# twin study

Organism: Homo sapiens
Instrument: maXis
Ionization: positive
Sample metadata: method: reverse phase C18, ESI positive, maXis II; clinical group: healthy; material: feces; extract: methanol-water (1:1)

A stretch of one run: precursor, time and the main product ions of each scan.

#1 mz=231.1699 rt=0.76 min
| m/z | rel. int. |
|---|---|
| 86.0947 | 100 |
| 118.0829 | 8 |
| 125.0546 | 4 |
| 175.1287 | 6 |
| 185.1697 | 5 |
| 199.0652 | 5 |
| 213.1597 | 7 |
| 231.1720 | 62 |

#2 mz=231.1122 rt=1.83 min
| m/z | rel. int. |
|---|---|
| 115.0575 | 5 |
| 130.0622 | 8 |
| 143.0735 | 7 |
| 144.0778 | 4 |
| 157.0878 | 5 |
| 158.0955 | 98 |
| 159.1003 | 16 |
| 167.0748 | 6 |
| 168.0802 | 12 |
| 170.0970 | 6 |
| 188.0704 | 48 |
| 214.0867 | 67 |
| 216.0901 | 5 |
| 231.1135 | 100 |

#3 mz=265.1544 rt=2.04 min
| m/z | rel. int. |
|---|---|
| 81.0679 | 6 |
| 84.0818 | 7 |
| 104.0514 | 5 |
| 120.0829 | 20 |
| 156.0787 | 11 |
| 166.0859 | 100 |
| 170.1270 | 6 |
| 180.0838 | 5 |
| 181.0626 | 5 |
| 191.9804 | 4 |
| 194.0809 | 8 |
| 215.1299 | 9 |
| 219.1440 | 4 |
| 219.1744 | 7 |
| 221.0336 | 4 |
| 228.1543 | 6 |
| 234.9957 | 6 |
| 241.0842 | 4 |
| 247.1102 | 5 |
| 251.0205 | 4 |
| 259.0356 | 4 |
| 259.7748 | 8 |
| 265.1555 | 60 |

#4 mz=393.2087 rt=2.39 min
| m/z | rel. int. |
|---|---|
| 84.0801 | 7 |
| 86.0962 | 8 |
| 87.0551 | 5 |
| 88.0403 | 4 |
| 91.0290 | 3 |
| 117.0436 | 4 |
| 120.0612 | 3 |
| 129.0992 | 11 |
| 132.0782 | 3 |
| 135.0289 | 3 |
| 136.0752 | 5 |
| 147.1111 | 5 |
| 156.9541 | 4 |
| 159.1177 | 3 |
| 171.1151 | 4 |
| 172.0675 | 3 |
| 173.0854 | 3 |
| 181.1418 | 3 |
| 182.0762 | 4 |
| 186.1640 | 4 |
| 213.0886 | 5 |
| 217.1362 | 3 |
| 218.0698 | 3 |
| 223.1508 | 4 |
| 232.1126 | 4 |
| 241.0821 | 3 |
| 245.1273 | 4 |
| 263.0803 | 5 |
| 276.1219 | 6 |
| 279.1256 | 9 |
| 309.7661 | 4 |
| 340.1502 | 4 |
| 369.0934 | 3 |
| 373.1522 | 3 |
| 375.1572 | 4 |
| 393.2093 | 100 |

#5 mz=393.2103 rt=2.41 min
| m/z | rel. int. |
|---|---|
| 84.0820 | 7 |
| 86.0887 | 7 |
| 91.0549 | 6 |
| 117.1024 | 8 |
| 120.0522 | 5 |
| 120.0788 | 9 |
| 125.0315 | 6 |
| 128.0668 | 5 |
| 130.0636 | 5 |
| 143.1163 | 8 |
| 144.0663 | 5 |
| 146.0757 | 6 |
| 151.1292 | 6 |
| 155.0806 | 5 |
| 156.0816 | 6 |
| 159.0981 | 5 |
| 168.0266 | 5 |
| 169.1056 | 6 |
| 180.0497 | 5 |
| 182.0444 | 6 |
| 191.0963 | 5 |
| 216.0928 | 9 |
| 218.0739 | 6 |
| 221.1035 | 5 |
| 244.1301 | 8 |
| 249.1289 | 5 |
| 261.1558 | 7 |
| 269.1328 | 5 |
| 275.1478 | 7 |
| 313.0533 | 6 |
| 317.1883 | 6 |
| 349.6548 | 5 |
| 373.1322 | 5 |
| 374.1214 | 6 |
| 391.1852 | 17 |
| 393.2082 | 100 |

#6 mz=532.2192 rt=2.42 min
| m/z | rel. int. |
|---|---|
| 86.0948 | 7 |
| 129.1005 | 6 |
| 143.0317 | 10 |
| 165.0676 | 9 |
| 177.0742 | 6 |
| 201.1259 | 6 |
| 209.0893 | 11 |
| 219.0838 | 10 |
| 220.0525 | 6 |
| 221.0620 | 7 |
| 222.0648 | 12 |
| 231.0647 | 16 |
| 234.0624 | 12 |
| 235.0764 | 12 |
| 237.0593 | 6 |
| 250.0626 | 8 |
| 254.0909 | 8 |
| 257.0767 | 6 |
| 260.0685 | 12 |
| 265.0854 | 8 |
| 267.0608 | 8 |
| 275.0298 | 6 |
| 275.0545 | 10 |
| 275.0893 | 24 |
| 297.1154 | 12 |
| 309.0728 | 13 |
| 325.1069 | 10 |
| 341.1041 | 7 |
| 342.1879 | 11 |
| 351.0778 | 8 |
| 383.1193 | 9 |
| 443.0921 | 8 |
| 458.1155 | 7 |
| 473.1455 | 100 |
| 474.1483 | 14 |
| 532.2209 | 51 |

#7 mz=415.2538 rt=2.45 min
| m/z | rel. int. |
|---|---|
| 84.0813 | 20 |
| 86.0973 | 24 |
| 89.0582 | 77 |
| 120.0830 | 10 |
| 129.1038 | 22 |
| 132.0823 | 11 |
| 133.0841 | 86 |
| 134.0920 | 13 |
| 136.0727 | 15 |
| 144.0777 | 14 |
| 147.0812 | 15 |
| 153.0949 | 12 |
| 164.0120 | 12 |
| 173.1282 | 19 |
| 185.0611 | 11 |
| 185.0946 | 19 |
| 203.0974 | 19 |
| 215.1407 | 100 |
| 216.1341 | 11 |
| 223.1025 | 16 |
| 229.1561 | 25 |
| 236.1046 | 11 |
| 237.0549 | 13 |
| 243.0692 | 10 |
| 264.1379 | 14 |
| 273.1291 | 11 |
| 284.1802 | 11 |
| 327.1912 | 14 |
| 342.0870 | 11 |
| 342.1516 | 15 |
| 371.2333 | 11 |
| 406.1483 | 11 |
| 407.6682 | 11 |
| 412.1387 | 14 |
| 413.1628 | 12 |
| 413.2453 | 11 |

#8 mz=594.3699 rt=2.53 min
| m/z | rel. int. |
|---|---|
| 77.0395 | 12 |
| 86.0947 | 22 |
| 89.0583 | 29 |
| 101.0680 | 12 |
| 127.0914 | 12 |
| 129.0669 | 13 |
| 132.0424 | 14 |
| 133.0864 | 100 |
| 136.0738 | 15 |
| 175.0527 | 12 |
| 177.1096 | 46 |
| 187.1048 | 19 |
| 189.1062 | 22 |
| 208.0923 | 14 |
| 211.1001 | 12 |
| 215.1398 | 18 |
| 217.1169 | 12 |
| 227.1908 | 12 |
| 239.1465 | 22 |
| 244.1310 | 19 |
| 247.0936 | 14 |
| 248.1285 | 14 |
| 251.0891 | 12 |
| 269.1432 | 13 |
| 279.1440 | 18 |
| 327.1957 | 12 |
| 329.1830 | 14 |
| 347.6555 | 23 |
| 349.1374 | 12 |
| 381.2495 | 15 |
| 507.6537 | 15 |
| 577.3436 | 74 |
| 578.3477 | 20 |
| 592.2659 | 13 |
| 592.3080 | 14 |
| 594.3698 | 13 |

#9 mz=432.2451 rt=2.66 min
| m/z | rel. int. |
|---|---|
| 87.0424 | 13 |
| 89.0586 | 100 |
| 90.0609 | 6 |
| 101.0587 | 7 |
| 131.0696 | 5 |
| 133.0847 | 54 |
| 144.0745 | 4 |
| 145.0852 | 4 |
| 177.1115 | 26 |
| 189.1120 | 8 |
| 215.1241 | 4 |
| 217.1031 | 4 |
| 251.1466 | 5 |
| 261.1294 | 5 |
| 274.1210 | 6 |
| 305.1547 | 4 |
| 349.1865 | 15 |
| 361.1838 | 14 |
| 393.2080 | 19 |
| 405.2067 | 11 |

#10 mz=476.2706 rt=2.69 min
| m/z | rel. int. |
|---|---|
| 86.0950 | 5 |
| 87.0424 | 12 |
| 89.0578 | 100 |
| 90.0619 | 6 |
| 101.0584 | 9 |
| 133.0847 | 64 |
| 134.0870 | 7 |
| 139.0840 | 5 |
| 144.0758 | 4 |
| 145.0829 | 5 |
| 166.0894 | 5 |
| 177.1103 | 21 |
| 217.1003 | 6 |
| 283.1732 | 5 |
| 305.1540 | 10 |
| 349.1862 | 10 |
| 393.2110 | 14 |
| 405.2076 | 9 |
| 437.2337 | 14 |
| 449.2374 | 12 |

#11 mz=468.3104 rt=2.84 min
| m/z | rel. int. |
|---|---|
| 81.0671 | 7 |
| 84.0781 | 10 |
| 86.0930 | 8 |
| 86.9835 | 7 |
| 92.0483 | 9 |
| 110.0727 | 19 |
| 117.0549 | 10 |
| 119.0562 | 11 |
| 127.0861 | 8 |
| 133.0719 | 8 |
| 152.0588 | 8 |
| 154.0609 | 9 |
| 156.0784 | 13 |
| 164.1062 | 11 |
| 180.1030 | 9 |
| 187.1203 | 7 |
| 207.1110 | 7 |
| 225.0733 | 8 |
| 230.1315 | 10 |
| 249.1045 | 8 |
| 253.0972 | 7 |
| 255.1368 | 8 |
| 261.1162 | 7 |
| 263.0972 | 8 |
| 271.1327 | 7 |
| 282.1040 | 7 |
| 306.1423 | 7 |
| 308.1246 | 7 |
| 320.6705 | 8 |
| 348.1765 | 9 |
| 422.3024 | 20 |
| 448.1002 | 7 |
| 455.2544 | 7 |
| 457.2230 | 8 |
| 466.3013 | 8 |
| 468.3083 | 100 |

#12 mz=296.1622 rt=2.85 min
| m/z | rel. int. |
|---|---|
| 96.0786 | 16 |
| 110.0630 | 11 |
| 124.0744 | 100 |
| 125.0813 | 34 |
| 126.0905 | 10 |
| 131.0727 | 6 |
| 136.0769 | 13 |
| 164.0690 | 39 |
| 166.0706 | 6 |
| 168.0855 | 9 |
| 170.0839 | 8 |
| 179.0487 | 7 |
| 179.0798 | 7 |
| 195.0926 | 11 |
| 196.1018 | 22 |
| 197.1122 | 14 |
| 198.1109 | 9 |
| 208.0965 | 8 |
| 209.1076 | 30 |
| 210.1139 | 20 |
| 211.1212 | 35 |
| 212.1231 | 12 |
| 222.1184 | 8 |
| 223.1241 | 22 |
| 224.1312 | 28 |
| 225.1328 | 17 |
| 226.1479 | 16 |
| 251.1200 | 8 |
| 264.0971 | 7 |
| 269.1278 | 24 |
| 270.1575 | 7 |
| 282.1141 | 7 |
| 283.1379 | 12 |
| 285.1618 | 26 |
| 286.1626 | 8 |
| 296.1598 | 7 |
